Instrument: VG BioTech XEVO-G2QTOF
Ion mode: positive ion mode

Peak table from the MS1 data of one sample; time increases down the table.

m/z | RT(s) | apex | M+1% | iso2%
147.967 | 784 | 2.6e2 | - | -
90.007 | 784 | 1.5e2 | - | -
242.426 | 784 | 1.3e2 | - | -
155.991 | 784 | 1.3e2 | - | -
98.511 | 786 | 4.9e2 | - | -
154.966 | 786 | 4.2e2 | - | -
109.022 | 786 | 3.7e2 | - | -
145.955 | 786 | 1.4e2 | - | -
188.958 | 786 | 1.4e2 | - | -
202.951 | 787 | 5.1e2 | - | -
258.884 | 787 | 2.3e2 | - | -
234.950 | 787 | 1.9e2 | - | -
180.991 | 787 | 1.6e2 | - | -
112.955 | 787 | 1.3e2 | - | -
159.965 | 788 | 4.5e2 | - | -
223.992 | 788 | 2.2e2 | - | -
282.911 | 788 | 1.9e2 | - | -
187.956 | 788 | 1.4e2 | - | -
142.962 | 788 | 4.1e2 | - | -
115.964 | 788 | 1.8e2 | - | -
171.993 | 789 | 7.5e2 | - | -
258.892 | 789 | 1.6e2 | - | -
167.998 | 789 | 1.5e2 | - | -
147.934 | 789 | 1.4e2 | - | -
180.987 | 789 | 3.0e2 | - | -
114.969 | 789 | 2.1e2 | - | -
184.963 | 789 | 1.5e2 | - | -
193.934 | 789 | 1.3e2 | - | -
90.505 | 790 | 1.9e2 | - | -
174.954 | 790 | 1.3e2 | - | -
200.971 | 791 | 1.4e2 | - | -
145.930 | 791 | 1.3e2 | - | -
144.982 | 791 | 1.3e2 | - | -
126.972 | 792 | 3.3e2 | - | -
96.960 | 792 | 3.3e2 | - | -
199.987 | 792 | 3.9e2 | - | -
128.970 | 792 | 2.0e2 | - | -
195.991 | 792 | 1.7e2 | - | -
156.966 | 793 | 3.4e2 | - | -
193.929 | 793 | 2.2e2 | - | -
154.967 | 795 | 3.6e2 | - | -
131.971 | 795 | 1.4e2 | - | -
156.972 | 795 | 1.3e2 | - | -
234.944 | 796 | 1.6e2 | - | -
241.885 | 796 | 1.4e2 | - | -
163.939 | 796 | 1.2e2 | - | -
135.943 | 797 | 1.6e2 | - | -
158.001 | 797 | 1.3e2 | - | -
201.954 | 797 | 1.7e2 | - | -
208.946 | 797 | 1.2e2 | - | -
258.885 | 798 | 2.8e2 | - | -
145.929 | 798 | 2.8e2 | - | -
111.985 | 798 | 2.2e2 | - | -
195.993 | 798 | 1.6e2 | - | -
303.884 | 798 | 1.6e2 | - | -
202.954 | 799 | 2.4e2 | - | -
182.967 | 799 | 2.1e2 | - | -
140.996 | 799 | 1.6e2 | - | -
183.984 | 799 | 2.7e2 | - | -
143.966 | 800 | 1.6e2 | - | -
165.983 | 800 | 1.3e2 | - | -
276.895 | 800 | 1.7e2 | - | -
145.954 | 800 | 1.6e2 | - | -
159.964 | 801 | 5.0e2 | - | -
182.962 | 801 | 3.6e2 | - | -
186.984 | 801 | 1.4e2 | - | -
183.991 | 803 | 1.5e2 | - | -
172.977 | 803 | 1.8e2 | - | -
114.970 | 805 | 1.8e2 | - | -
193.929 | 805 | 1.6e2 | - | -
182.967 | 805 | 2.3e2 | - | -
146.937 | 805 | 1.3e2 | - | -
126.970 | 805 | 1.2e2 | - | -
156.969 | 806 | 3.1e2 | - | -
111.985 | 806 | 1.2e2 | - | -
258.889 | 806 | 3.1e2 | - | -
154.992 | 806 | 2.5e2 | - | -
236.942 | 806 | 1.3e2 | - | -
159.960 | 807 | 1.8e2 | - | -
182.961 | 807 | 3.4e2 | - | -
145.929 | 808 | 2.4e2 | - | -
183.987 | 808 | 2.3e2 | - | -
146.938 | 808 | 3.3e2 | - | -
96.962 | 808 | 2.0e2 | - | -
111.968 | 808 | 1.4e2 | - | -
202.948 | 809 | 1.3e2 | - | -
199.982 | 809 | 1.4e2 | - | -
172.977 | 809 | 1.2e2 | - | -
145.957 | 811 | 1.7e2 | - | -
136.955 | 812 | 1.5e2 | - | -
187.962 | 812 | 2.5e2 | - | -
186.978 | 812 | 1.7e2 | - | -
96.960 | 813 | 2.2e2 | - | -
140.994 | 813 | 1.6e2 | - | -
110.020 | 813 | 1.3e2 | - | -
117.932 | 813 | 2.6e2 | - | -
145.953 | 813 | 1.5e2 | - | -
147.929 | 814 | 1.4e2 | - | -
171.985 | 814 | 1.3e2 | - | -
163.940 | 815 | 4.6e2 | - | -
